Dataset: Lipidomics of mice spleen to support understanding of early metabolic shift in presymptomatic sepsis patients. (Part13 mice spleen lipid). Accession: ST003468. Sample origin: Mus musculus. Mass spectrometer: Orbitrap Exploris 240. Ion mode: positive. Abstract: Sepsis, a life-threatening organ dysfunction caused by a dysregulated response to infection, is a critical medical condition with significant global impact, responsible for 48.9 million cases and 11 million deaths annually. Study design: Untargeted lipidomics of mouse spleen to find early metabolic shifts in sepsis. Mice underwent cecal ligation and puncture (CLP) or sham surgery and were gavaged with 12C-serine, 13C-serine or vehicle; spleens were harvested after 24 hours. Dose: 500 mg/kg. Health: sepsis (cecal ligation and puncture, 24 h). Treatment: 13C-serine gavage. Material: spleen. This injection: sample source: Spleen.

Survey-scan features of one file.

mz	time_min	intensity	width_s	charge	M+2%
225.061	2.03	2.8e6	5	-	-
267.000	2.03	1.9e6	5	-	-
229.001	2.03	1.1e6	5	-	-
248.059	2.04	2.3e6	5	-	-
301.059	2.04	9.3e5	7	-	-
518.368	2.06	2.2e6	4	-	-
714.536	2.08	8.5e5	3	-	-
711.508	2.08	4.0e5	2	-	-
270.315	2.08	3.3e5	4	-	-
523.097	2.09	1.2e6	4	-	-
568.157	2.09	3.6e5	3	-	-
540.123	2.10	8.7e5	5	1	-
598.117	2.10	4.1e5	4	-	-
525.095	2.10	3.6e5	3	-	-
615.143	2.11	6.6e5	5	-	-
452.395	2.11	6.0e5	5	1	-
670.510	2.12	8.7e5	5	1	-
743.640	2.13	6.2e5	3	-	-
372.347	2.13	2.9e5	3	-	-
893.440	2.13	2.8e5	3	-	-
690.141	2.15	3.1e5	4	-	-
236.168	2.15	2.7e5	9	-	-
331.227	2.16	3.0e5	4	-	-
626.484	2.17	1.1e6	5	1	11
704.585	2.17	6.0e5	6	1	-
499.189	2.17	4.9e5	7	1	-
798.425	2.17	4.4e5	5	1	22
408.368	2.17	3.9e5	5	1	-
360.363	2.17	3.3e5	48	-	-
713.512	2.18	2.9e6	4	1	10
313.274	2.18	2.1e6	5	1	-
735.485	2.18	1.6e6	4	1	34
683.544	2.18	1.5e6	3	1	-
331.284	2.18	1.5e6	5	1	-
714.473	2.18	1.5e6	5	1	-
685.521	2.18	1.4e6	4	1	10
762.504	2.18	1.1e6	3	1	-
1037.772	2.18	1.0e6	3	1	-
797.476	2.18	7.9e5	5	1	13
680.535	2.18	7.8e5	3	2	-
729.536	2.18	7.0e5	4	1	27
399.259	2.18	6.8e5	5	1	-
712.515	2.18	6.7e5	4	-	-
369.241	2.18	5.3e5	3	1	88
685.030	2.18	4.6e5	3	-	-
729.486	2.18	4.2e5	4	1	-
432.227	2.18	3.5e5	4	-	-
712.590	2.18	2.8e5	5	-	-
813.501	2.18	2.8e5	3	-	-
685.578	2.19	3.2e6	6	-	-
447.099	2.19	1.1e6	5	1	28
769.472	2.19	5.1e5	5	1	-
401.247	2.19	3.5e5	7	1	-
669.548	2.19	3.4e5	6	-	-
690.533	2.20	3.7e6	7	-	-
707.503	2.20	3.4e6	7	1	15
706.507	2.20	6.6e5	7	-	-
425.222	2.20	4.1e5	7	1	-
709.541	2.20	3.5e5	6	-	-
614.143	2.22	1.3e6	4	-	-
597.116	2.22	8.1e5	5	1	40
483.226	2.22	6.8e5	8	-	-
616.142	2.22	4.8e5	5	1	-
228.196	2.23	2.2e6	4	1	-
408.308	2.23	1.6e6	4	1	-
582.458	2.23	1.6e6	4	1	-
714.605	2.23	1.3e6	5	-	-
250.178	2.23	5.0e5	5	-	-
728.624	2.23	3.8e5	3	1	-
211.169	2.23	3.8e5	4	-	-
226.180	2.23	3.5e5	4	-	-
713.611	2.23	3.2e5	3	-	-
221.175	2.23	3.0e5	3	-	-
209.154	2.23	3.0e5	3	-	-
459.416	2.24	1.5e6	3	1	-
448.185	2.24	1.5e6	4	1	19
742.637	2.24	1.3e6	5	1	12
505.087	2.24	9.7e5	4	1	33
445.400	2.24	7.9e5	3	1	-
375.095	2.24	5.7e5	4	-	-
424.282	2.24	4.1e5	4	-	-
431.159	2.24	3.3e5	5	-	-
347.315	2.24	3.3e5	4	-	-
431.384	2.25	1.7e6	4	1	-
476.217	2.25	1.4e6	4	1	18
579.426	2.25	2.9e5	5	-	-
690.141	2.27	1.7e6	5	1	46
523.097	2.28	1.7e6	6	1	30
568.155	2.28	1.0e6	5	1	40
718.172	2.28	6.9e5	4	1	56
561.053	2.28	2.8e5	5	1	44
540.124	2.29	2.2e6	7	1	33
538.431	2.29	1.8e6	4	1	-
445.120	2.32	8.3e5	5	1	-
538.388	2.32	3.9e5	6	1	-
725.278	2.33	3.0e5	5	1	30
466.329	2.34	8.2e5	5	1	-
524.416	2.34	3.1e5	5	1	88
494.405	2.35	1.4e6	4	1	-
463.131	2.35	8.3e5	6	1	27
481.352	2.35	6.8e5	4	1	-
547.083	2.35	4.7e5	5	1	27
874.483	2.35	4.3e5	4	1	37
623.064	2.35	3.3e5	5	1	29
519.139	2.36	1.9e6	5	1	32
424.415	2.36	1.7e6	4	1	4
554.442	2.36	1.2e6	5	1	14
704.193	2.36	7.7e5	5	1	49
480.157	2.36	7.0e5	5	1	23
498.379	2.36	6.4e5	4	1	7
597.116	2.40	7.1e5	5	1	35
466.426	2.40	5.3e5	5	1	-
579.106	2.40	3.8e5	6	1	41
690.141	2.42	1.2e6	5	1	46
450.379	2.42	6.9e5	4	1	-
718.172	2.42	3.7e5	3	1	44
433.352	2.42	2.9e5	4	1	-
429.089	2.43	3.5e6	4	1	25
582.207	2.43	2.1e6	5	1	32
447.099	2.43	1.7e6	4	1	23
575.105	2.43	5.9e5	5	1	38
299.062	2.43	5.2e5	6	-	-
459.416	2.44	1.2e6	5	1	-
431.384	2.44	1.0e6	5	1	4
228.196	2.44	8.8e5	5	1	-
559.132	2.44	6.7e5	5	1	30
445.400	2.44	4.7e5	4	1	-
244.191	2.44	3.2e5	5	1	-
484.436	2.46	7.1e5	5	1	7
660.485	2.51	4.5e5	5	1	15
704.192	2.51	4.0e5	6	1	50
554.442	2.53	7.1e5	5	1	-
421.195	2.53	5.0e5	5	1	-
498.379	2.53	3.8e5	4	1	-
528.429	2.54	3.2e5	5	1	-
556.458	2.55	1.0e6	8	1	-
597.116	2.55	5.9e5	5	1	39
500.395	2.55	4.6e5	5	1	-
614.143	2.56	8.1e5	5	1	38
547.402	2.60	6.0e5	4	1	-
474.313	2.60	3.1e5	4	1	-
469.081	2.61	1.3e6	4	1	25
447.099	2.61	1.2e6	4	1	23
429.089	2.61	8.2e5	5	1	22
464.126	2.61	5.8e5	4	1	26
485.055	2.61	4.2e5	4	1	32
340.394	2.64	4.1e5	5	1	-
520.140	2.65	2.8e5	6	-	-
410.399	2.66	1.4e6	5	1	4
690.141	2.69	3.2e5	4	1	44
297.279	2.73	3.0e5	5	1	-
456.405	2.73	2.9e5	6	1	-
530.376	2.74	8.2e5	4	1	7
457.287	2.74	4.2e5	4	1	-
614.179	2.74	3.4e5	5	1	38
431.364	2.79	3.3e5	5	1	-
421.195	2.80	3.9e5	5	1	-
284.295	2.81	3.4e5	4	1	-
415.342	2.82	4.5e5	5	1	-
455.334	2.82	4.5e5	5	1	-
614.141	2.86	3.6e5	3	-	-
295.299	2.88	5.7e5	3	-	-
207.032	2.92	3.3e6	5	-	-
268.978	2.92	2.0e6	6	-	-
672.205	2.92	1.5e6	6	-	-
285.010	2.93	3.7e6	3	-	-
359.029	2.93	3.0e6	5	-	-
248.059	2.93	2.7e6	5	-	-
227.022	2.93	2.5e6	5	-	-
655.206	2.93	2.4e6	6	-	-
375.095	2.93	2.3e6	5	-	-
227.449	2.93	2.0e6	6	-	-
764.159	3.01	8.1e5	3	-	-
312.362	3.02	1.0e6	4	-	-
443.268	3.02	9.4e5	4	1	-
367.227	3.02	2.8e5	3	-	-
747.592	3.03	3.5e6	3	1	14
746.596	3.03	8.1e5	3	-	-
579.105	3.03	5.4e5	4	-	-
742.637	3.03	5.1e5	2	-	-
681.496	3.03	3.6e5	3	-	-
580.106	3.03	3.6e5	2	-	-
643.176	3.03	3.1e5	3	-	-
282.905	3.03	2.9e5	7	-	-
588.418	3.04	1.9e6	5	1	10
515.329	3.04	1.5e6	4	1	-
310.310	3.04	1.0e6	5	1	-
763.566	3.04	9.3e5	3	1	-
560.386	3.04	4.5e5	4	1	-
232.928	3.04	2.9e5	4	-	-
224.128	3.05	8.6e5	10	-	-
371.240	3.05	5.4e5	4	-	-
210.110	3.05	3.3e5	3	-	-
236.168	3.05	3.2e5	4	-	-
214.918	3.05	3.0e5	6	-	-
659.983	3.05	3.0e5	4	-	-
438.379	3.06	2.9e5	41	-	-
637.468	3.08	3.4e5	6	2	-
688.162	3.09	1.0e6	5	-	-
689.162	3.09	7.2e5	5	1	25
